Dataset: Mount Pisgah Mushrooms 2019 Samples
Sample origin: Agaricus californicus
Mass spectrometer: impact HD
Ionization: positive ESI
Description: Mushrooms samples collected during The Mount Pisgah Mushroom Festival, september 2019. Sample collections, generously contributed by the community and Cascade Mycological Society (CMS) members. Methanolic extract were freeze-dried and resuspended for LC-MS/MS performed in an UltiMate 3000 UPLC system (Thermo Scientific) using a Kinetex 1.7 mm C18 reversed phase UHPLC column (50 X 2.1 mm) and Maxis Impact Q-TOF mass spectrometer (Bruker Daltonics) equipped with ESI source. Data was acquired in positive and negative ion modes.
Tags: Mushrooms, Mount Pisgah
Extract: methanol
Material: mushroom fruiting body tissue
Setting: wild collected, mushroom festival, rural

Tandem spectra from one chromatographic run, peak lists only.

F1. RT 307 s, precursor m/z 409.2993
m/z,Height
81.038,3
83.029,5
84.013,19
95.056,5
101.043,4
129.041,19
130.025,100
131.028,5
147.053,27
263.223,3

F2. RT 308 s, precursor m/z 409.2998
m/z,Height
81.038,5
83.029,6
84.013,21
95.056,7
101.042,5
107.057,5
119.059,5
129.040,19
130.025,100
131.028,6
133.076,6
147.053,28
157.079,7
197.113,6
221.114,4
301.242,7
313.263,6
391.292,13

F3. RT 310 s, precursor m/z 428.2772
m/z,Height
86.066,81
93.040,26
95.056,32
102.009,26
109.074,32
120.054,87
132.077,85
133.079,28
135.092,30
148.019,80
149.004,38
166.031,57
166.065,52
277.203,37
313.263,59
349.221,28
364.277,100
365.279,25

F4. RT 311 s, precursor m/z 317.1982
m/z,Height
95.055,12
97.073,8
105.041,10
107.058,13
109.073,21
119.059,9
121.075,8
133.077,16
147.058,100
147.094,13
148.060,9
149.073,15
161.111,11
187.092,24
245.211,7
271.194,14
315.184,8
317.199,50

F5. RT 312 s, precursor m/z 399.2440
m/z,Height
83.055,7
98.955,46
101.067,29
124.974,20
142.987,37
199.054,100
200.057,6
230.138,8
243.084,5
299.150,21
300.154,3
381.247,6

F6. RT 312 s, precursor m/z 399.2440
m/z,Height
83.054,10
98.955,64
101.067,34
124.974,22
142.986,42
199.054,100
200.058,7
230.138,5
243.082,4
299.150,19
381.246,4

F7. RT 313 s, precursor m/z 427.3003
m/z,Height
81.039,5
85.071,4
95.056,11
98.955,22
109.074,7
123.091,5
137.108,3
154.988,69
157.079,4
171.095,5
173.000,9
239.221,12
313.263,100
314.267,18
317.199,5
383.286,9
393.234,3

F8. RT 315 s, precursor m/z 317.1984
m/z,Height
93.040,7
107.058,10
119.059,8
121.074,6
131.060,6
133.077,11
135.093,7
145.078,7
147.057,54
147.093,6
148.061,9
149.072,13
161.075,8
187.092,13
255.195,7
269.177,8
271.191,6
317.198,100

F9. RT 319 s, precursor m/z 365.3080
m/z,Height
81.038,7
85.045,7
86.029,100
87.032,5
93.040,5
95.056,13
103.058,4
109.073,6
133.076,4
307.251,32
308.256,4

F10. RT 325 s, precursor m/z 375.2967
m/z,Height
157.079,43
195.098,27
197.114,17
207.098,17
208.106,18
209.115,37
210.120,11
211.130,19
221.116,16
222.123,12
223.131,32
234.125,17
235.132,58
236.138,17
249.149,81
250.156,72
251.164,46
375.297,100

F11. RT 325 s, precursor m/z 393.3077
m/z,Height
157.079,54
195.098,28
197.114,17
207.098,14
208.106,16
209.114,36
211.131,18
221.116,18
222.123,15
223.131,34
234.124,23
235.132,53
236.138,14
249.149,100
250.156,75
251.163,53
375.296,88
376.299,23

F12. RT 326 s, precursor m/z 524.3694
m/z,Height
86.066,4
104.079,23
124.975,5
184.054,100
185.057,7
341.295,5
506.356,4
524.368,15

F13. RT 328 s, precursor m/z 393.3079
m/z,Height
93.040,13
107.056,17
114.064,100
131.093,42
139.090,11
145.081,11
157.078,22
161.111,14
168.073,10
171.096,12
185.113,11
197.114,11
223.130,13
235.132,13
249.149,20
334.300,21
351.328,11
375.297,12

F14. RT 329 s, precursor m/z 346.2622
m/z,Height
91.025,3
95.056,3
171.059,6
187.092,100
188.097,13
199.094,10
209.109,3
213.110,16
227.126,14
269.175,20
329.199,16
346.262,28

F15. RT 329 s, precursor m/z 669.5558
m/z,Height
173.112,17
184.053,52
187.093,34
253.181,42
255.196,29
269.177,28
271.192,29
273.207,17
297.173,96
298.178,19
299.189,81
300.193,18
301.205,100
302.207,17
315.185,53
317.200,58
329.201,17
346.262,44

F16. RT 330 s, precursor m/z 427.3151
m/z,Height
105.042,45
107.058,42
119.059,51
131.060,43
133.076,66
145.076,100
147.093,80
157.079,55
159.095,43
173.076,70
173.111,43
183.096,54
185.113,52
197.113,56
199.129,40
217.178,44
267.160,62
391.293,57

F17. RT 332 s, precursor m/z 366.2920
m/z,Height
67.020,5
81.038,10
86.029,100
87.013,21
87.033,5
93.040,6
95.056,15
104.042,23
105.043,4
107.057,3
109.073,6
123.091,3
133.076,4

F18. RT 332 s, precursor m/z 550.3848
m/z,Height
86.066,3
104.079,25
184.053,100
185.057,5
258.096,3
532.375,6
547.433,4
550.384,24

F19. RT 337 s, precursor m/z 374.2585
m/z,Height
119.060,5
121.075,5
123.029,14
135.093,9
147.096,8
155.046,5
169.077,5
197.116,5
202.105,5
207.095,6
239.163,5
249.153,8
309.163,7
326.237,100
327.241,23
330.272,5
372.248,8
374.260,41

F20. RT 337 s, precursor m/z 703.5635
m/z,Height
90.025,23
121.075,5
133.077,6
184.053,100
185.056,7
245.211,9
253.180,9
255.196,5
263.224,8
271.191,6
287.189,4
299.190,5
301.204,7
315.187,5
317.199,10
352.276,13
396.241,11
701.462,20

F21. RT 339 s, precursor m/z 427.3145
m/z,Height
81.039,45
95.056,54
105.042,56
107.057,64
133.076,97
135.092,45
145.078,46
147.094,47
173.075,82
197.113,46
253.144,46
271.154,47
327.258,59
371.286,64
395.287,72
413.301,100
425.207,81
427.314,82

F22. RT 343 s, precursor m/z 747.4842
m/z,Height
109.073,4
149.110,8
184.054,10
263.222,7
269.162,5
277.203,18
278.206,5
337.264,9
351.245,7
491.371,23
492.373,8
531.402,100
532.406,35
533.408,7
613.484,37
614.487,16
631.495,19
632.498,10

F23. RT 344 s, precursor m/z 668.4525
m/z,Height
173.112,11
187.092,14
211.131,9
253.181,31
255.197,12
269.177,10
271.192,18
277.167,13
299.189,35
300.191,7
301.204,22
315.185,100
316.189,22
317.199,37
318.205,6
333.197,9
339.183,15
357.196,25

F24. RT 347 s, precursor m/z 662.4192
m/z,Height
222.094,5
269.176,2
277.141,3
315.185,4
335.185,2
349.199,2
377.197,2
462.254,9
476.269,18
477.271,4
534.312,5
548.329,6
549.336,2
589.357,51
590.361,16
591.364,3
605.354,2
662.419,100

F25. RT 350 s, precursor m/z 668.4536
m/z,Height
173.111,14
210.131,22
211.131,42
253.180,100
254.184,22
255.195,20
269.177,10
271.192,32
299.189,70
300.192,15
301.205,33
315.185,22
317.201,63
318.203,14
615.405,9
622.030,10
626.440,12
654.433,10

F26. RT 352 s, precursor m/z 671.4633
m/z,Height
86.065,9
100.083,34
228.143,19
285.205,30
301.204,9
313.238,47
314.241,9
317.200,7
341.234,59
342.236,11
454.323,9
472.334,17
603.373,16
625.454,100
626.456,43
627.459,9
653.448,66
654.452,29

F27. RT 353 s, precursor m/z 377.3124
m/z,Height
107.057,11
142.054,9
149.109,12
157.079,100
158.082,14
159.095,59
160.098,10
171.096,9
183.096,10
197.113,9
211.131,9
249.148,10
250.156,12
251.164,15
252.170,12
253.178,9
375.296,11
377.312,59

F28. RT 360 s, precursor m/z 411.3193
m/z,Height
69.036,7
81.039,6
86.066,61
93.040,5
95.056,8
107.058,8
109.073,7
119.059,5
121.074,5
132.077,100
133.077,11
147.093,7
157.078,5
173.075,6
191.086,5
249.152,5
409.295,5
411.319,9

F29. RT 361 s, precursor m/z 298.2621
m/z,Height
109.073,11
121.075,11
131.059,17
133.077,24
143.062,17
145.078,100
147.093,18
155.062,23
159.094,17
169.080,21
171.094,11
173.112,14
185.114,12
197.114,21
199.129,13
211.130,20
253.181,33
255.196,13

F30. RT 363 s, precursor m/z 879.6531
m/z,Height
184.053,23
253.178,11
317.204,11
337.193,13
392.323,11
436.334,45
437.335,20
449.301,26
450.299,11
451.314,100
452.317,34
453.326,27
457.230,9
467.306,30
467.371,9
491.310,12
876.532,12
877.583,12

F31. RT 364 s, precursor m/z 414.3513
m/z,Height
69.037,12
83.055,33
95.057,9
97.072,35
102.027,31
104.042,100
111.089,20
121.075,6
125.106,6
135.092,8
163.126,13
173.076,6
209.172,7
212.184,7
275.261,17
276.264,5
293.271,26
396.340,15

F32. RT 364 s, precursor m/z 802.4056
m/z,Height
95.019,17
113.032,100
133.077,9
184.054,49
207.082,10
225.096,12
247.079,19
253.179,9
299.189,12
315.182,13
337.266,10
359.140,23
392.326,41
436.334,16
471.199,15
491.313,9
799.517,9
800.509,9

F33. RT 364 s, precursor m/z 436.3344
m/z,Height
93.040,2
95.057,2
98.956,2
107.057,1
121.074,1
126.028,2
133.077,2
154.989,3
159.094,2
197.113,1
211.130,1
253.183,1
280.174,4
314.162,1
337.265,4
338.268,1
412.314,2
436.335,100

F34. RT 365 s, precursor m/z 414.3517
m/z,Height
83.054,59
95.057,21
97.072,60
102.027,39
104.043,100
107.057,27
111.089,25
121.074,28
135.093,20
145.077,22
163.126,19
173.076,52
175.090,38
275.257,24
287.187,48
370.306,47
393.307,30
394.310,42

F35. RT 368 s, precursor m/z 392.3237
m/z,Height
69.036,6
83.053,5
157.079,7
172.092,23
173.098,5
183.095,6
195.097,5
197.112,5
209.115,5
211.128,8
223.129,6
235.131,9
249.149,9
250.155,10
251.166,5
375.294,11
377.310,13
392.324,100

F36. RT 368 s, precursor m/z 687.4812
m/z,Height
135.093,2
173.111,2
253.180,2
271.191,3
301.202,2
317.200,3
319.214,2
333.197,2
335.208,6
355.177,2
357.194,2
373.192,4
391.238,4
547.357,2
575.505,2
684.458,3
685.465,12
687.483,100

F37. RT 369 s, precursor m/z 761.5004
m/z,Height
109.074,7
154.987,8
155.084,8
263.223,13
277.202,12
337.266,12
491.369,100
492.373,35
493.374,7
531.401,16
532.406,8
545.417,61
546.421,21
575.501,12
600.506,8
613.483,37
614.484,14
758.406,12

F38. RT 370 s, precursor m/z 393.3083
m/z,Height
95.056,31
157.079,41
195.098,46
197.113,46
209.114,95
211.130,35
221.116,45
223.132,75
227.127,100
235.131,32
239.127,31
241.143,61
249.148,80
250.154,31
251.165,37
267.160,93
305.215,39
375.297,57

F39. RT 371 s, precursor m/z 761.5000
m/z,Height
109.073,9
154.987,6
155.084,6
229.126,5
263.223,10
277.203,10
291.219,7
337.263,7
491.369,100
492.374,29
493.374,6
531.402,7
545.418,34
546.418,15
575.504,9
613.483,29
614.488,12
759.387,8

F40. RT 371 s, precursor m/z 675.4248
m/z,Height
301.205,6
315.184,3
323.187,8
339.186,4
341.137,3
341.199,23
342.203,7
357.195,100
358.197,22
359.207,5
373.188,3
375.206,19
376.213,3
640.384,5
672.411,5
673.401,10
675.423,23

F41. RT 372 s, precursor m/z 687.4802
m/z,Height
89.029,4
121.073,1
133.061,5
177.092,3
253.180,2
271.191,2
301.203,2
317.197,2
319.215,2
335.210,8
336.215,2
371.210,2
373.192,2
391.238,6
392.245,2
547.354,2
685.466,24
687.481,100

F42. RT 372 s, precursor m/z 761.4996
m/z,Height
95.057,4
154.988,4
155.083,7
163.987,4
263.223,8
277.204,13
337.262,8
491.369,100
492.374,34
493.375,6
531.402,8
545.417,29
546.421,12
575.505,5
600.506,5
613.483,32
614.484,16
759.385,5

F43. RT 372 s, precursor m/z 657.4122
m/z,Height
301.205,12
319.216,11
321.172,43
322.175,7
323.187,7
337.167,98
338.172,28
339.183,100
340.186,17
341.198,45
342.202,11
355.179,15
357.195,50
358.199,13
359.210,35
360.213,7
655.398,58
657.412,74

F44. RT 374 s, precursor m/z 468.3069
m/z,Height
105.041,13
133.076,100
134.079,10
211.130,4
253.180,16
254.184,4
299.188,13
321.172,14
339.184,5
436.279,4
450.295,4
465.294,4
465.324,4
468.306,28

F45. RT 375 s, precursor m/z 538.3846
m/z,Height
123.089,3
135.091,3
154.988,6
216.048,4
282.267,4
366.365,9
367.367,6
397.361,100
398.364,23
399.370,4
535.266,24
536.269,13

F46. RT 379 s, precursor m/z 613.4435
m/z,Height
109.073,7
171.094,8
173.111,25
197.117,7
199.126,8
211.130,9
253.181,24
255.198,9
271.189,11
299.189,15
315.184,15
317.199,100
318.200,22
319.213,71
320.215,8
333.191,6
610.455,7
611.409,11

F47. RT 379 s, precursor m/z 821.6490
m/z,Height
173.074,5
175.089,4
184.053,6
191.087,36
192.093,4
215.125,3
231.121,4
253.178,3
299.189,4
393.308,20
394.309,7
411.319,100
412.324,21
413.325,4
507.312,3
819.491,3

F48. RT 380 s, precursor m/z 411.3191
m/z,Height
95.056,5
121.077,5
145.079,7
171.098,5
173.075,100
174.079,15
175.090,21
187.093,9
191.087,79
192.089,10
213.110,7
215.127,5
227.126,7
267.162,6
393.309,11
394.309,6
409.309,8
411.319,7

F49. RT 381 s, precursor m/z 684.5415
m/z,Height
109.073,25
149.109,15
155.083,14
227.110,27
229.127,56
269.161,25
277.204,34
317.200,16
337.264,100
338.268,32
351.244,23
369.255,13
491.370,88
492.371,30
531.403,64
532.407,22
589.484,14
631.492,26

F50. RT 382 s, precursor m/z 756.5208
m/z,Height
135.093,4
149.109,3
261.207,3
263.223,6
306.267,3
317.237,8
335.247,3
337.263,7
597.487,100
598.491,44
599.498,16
600.505,5
613.484,3

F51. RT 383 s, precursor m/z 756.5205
m/z,Height
81.039,3
109.073,4
121.075,4
133.076,3
135.092,6
149.110,5
161.111,4
243.197,3
261.208,6
263.223,8
317.236,9
335.248,5
337.263,8
597.487,100
598.491,49
599.501,24
600.504,7
613.485,5

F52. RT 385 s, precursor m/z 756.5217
m/z,Height
107.057,4
109.074,4
121.074,5
135.092,6
149.109,4
261.208,6
263.224,6
277.204,6
304.252,5
317.236,11
337.263,9
597.488,100
598.491,46
599.498,23
600.504,8
613.482,11
655.488,6
738.510,4

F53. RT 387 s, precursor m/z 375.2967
m/z,Height
157.079,50
171.094,13
182.089,15
195.099,36
196.103,14
197.112,19
208.104,13
209.113,31
210.120,19
211.131,19
221.117,22
223.132,50
234.123,19
235.132,75
249.149,65
250.156,71
251.162,46
375.296,100

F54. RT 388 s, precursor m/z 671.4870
m/z,Height
104.079,1
105.041,1
119.059,1
159.096,1
271.191,2
301.205,3
317.199,2
319.218,2
339.182,1
357.193,2
375.245,3
570.456,2
571.464,1
575.512,2
668.448,1
668.504,1
669.473,9
671.487,100

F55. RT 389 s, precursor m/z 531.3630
m/z,Height
81.042,13
83.052,7
93.041,8
105.042,20
122.067,7
151.089,11
195.078,7
301.202,8
357.195,22
375.210,8
411.326,13
455.316,8
491.333,8
528.393,11
529.326,8
529.359,13
529.404,51
531.362,100

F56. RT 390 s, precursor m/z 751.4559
m/z,Height
277.202,9
277.259,5
295.271,4
316.131,5
337.264,5
567.515,5
568.521,6
613.483,17
614.482,6
615.487,4
635.465,13
636.472,5
653.476,100
654.479,42
655.489,18
656.493,5
733.442,5
751.454,36

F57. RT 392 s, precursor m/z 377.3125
m/z,Height
107.057,5
142.056,6
149.109,7
157.078,100
158.083,16
159.094,51
171.095,8
183.099,6
195.098,5
197.113,8
225.147,7
237.149,6
249.152,8
250.156,11
251.166,7
252.172,8
375.296,26
377.312,63

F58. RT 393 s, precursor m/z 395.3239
m/z,Height
69.037,63
83.054,43
157.079,82
159.094,54
169.081,41
183.097,41
197.114,49
199.129,70
209.115,45
211.130,100
213.146,49
223.131,45
249.149,50
250.156,42
251.163,83
253.180,58
375.295,82
377.311,65

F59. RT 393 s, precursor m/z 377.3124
m/z,Height
107.058,8
142.053,8
149.109,14
157.079,100
158.083,15
159.094,64
160.099,7
171.096,10
197.114,8
211.130,5
237.149,6
249.148,6
250.155,8
251.167,7
252.171,6
253.180,7
375.295,12
377.313,75

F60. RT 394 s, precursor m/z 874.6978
m/z,Height
191.087,4
377.312,100
378.316,30
379.319,4
393.308,6
395.323,11
411.320,4
429.330,7
451.314,16

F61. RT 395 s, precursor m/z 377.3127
m/z,Height
69.037,6
83.053,5
93.041,7
107.058,6
135.094,6
142.054,8
149.109,10
157.079,100
158.083,7
159.094,54
171.098,10
197.114,6
211.130,10
251.162,7
252.169,10
253.174,8
375.296,6
377.312,54

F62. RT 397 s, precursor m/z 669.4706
m/z,Height
317.197,19
319.216,15
335.208,19
337.264,17
338.267,6
341.198,37
342.201,11
351.245,9
373.227,37
374.231,9
375.237,6
391.237,13
569.456,6
613.479,7
653.477,19
654.482,8
667.456,58
669.471,100

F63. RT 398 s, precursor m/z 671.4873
m/z,Height
109.074,2
307.138,3
317.199,5
319.215,3
335.211,4
341.199,11
342.205,2
351.246,2
357.194,2
373.227,9
374.231,2
375.243,2
391.240,3
653.476,11
654.476,3
668.462,7
669.471,25
671.486,100

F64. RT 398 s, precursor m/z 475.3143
m/z,Height
321.172,100
322.175,20
339.183,37
340.186,7
341.199,4

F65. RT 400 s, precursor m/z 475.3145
m/z,Height
109.072,3
321.172,100
322.176,25
337.264,3
339.184,36
340.183,6
475.311,6

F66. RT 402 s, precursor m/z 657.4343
m/z,Height
220.152,2
321.157,24
322.160,4
337.263,1
341.200,1
359.212,1
377.187,4
378.189,1
639.460,3
640.464,1
655.455,1
657.435,100

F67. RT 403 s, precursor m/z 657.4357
m/z,Height
220.154,2
249.133,1
290.134,1
321.157,14
322.160,3
323.186,1
337.265,1
341.197,1
357.192,1
359.213,2
377.187,5
378.190,1
639.461,2
640.463,1
655.401,1
655.453,1
657.435,100

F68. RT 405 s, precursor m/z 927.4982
m/z,Height
157.101,1
184.051,2
337.268,2
338.269,2
352.068,2
523.250,3
538.261,1
725.375,21
726.381,5
727.377,2
739.384,7
740.397,2
741.445,2
760.489,2
923.578,9
924.571,12
925.581,6
927.498,100

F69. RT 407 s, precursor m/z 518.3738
m/z,Height
184.052,14
249.053,5
305.119,28
306.127,4
361.184,100
362.186,23
363.190,5
417.250,49
418.250,12
473.315,25
474.316,8

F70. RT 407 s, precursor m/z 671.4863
m/z,Height
81.040,3
122.070,3
250.234,4
317.198,5
319.214,5
333.202,4
335.211,12
337.165,3
337.263,5
341.201,7
373.226,6
571.471,11
572.470,5
575.487,5
668.465,8
669.386,4
669.469,50
671.485,100

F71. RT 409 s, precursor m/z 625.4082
m/z,Height
289.128,3
477.984,5
540.002,13
558.015,4
622.029,100
623.030,27
625.408,21

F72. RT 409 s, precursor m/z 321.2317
m/z,Height
109.038,8
123.054,23
135.055,7
179.122,100
180.125,13
265.166,13
303.219,3
321.232,26

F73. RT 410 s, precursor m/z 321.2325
m/z,Height
109.037,7
123.054,39
135.056,5
137.070,4
179.123,100
180.126,10
265.166,13
303.220,3
321.231,26

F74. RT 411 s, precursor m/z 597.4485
m/z,Height
95.057,4
149.109,4
263.225,3
301.201,17
302.209,3
319.214,100
320.219,25
321.221,4
597.449,18
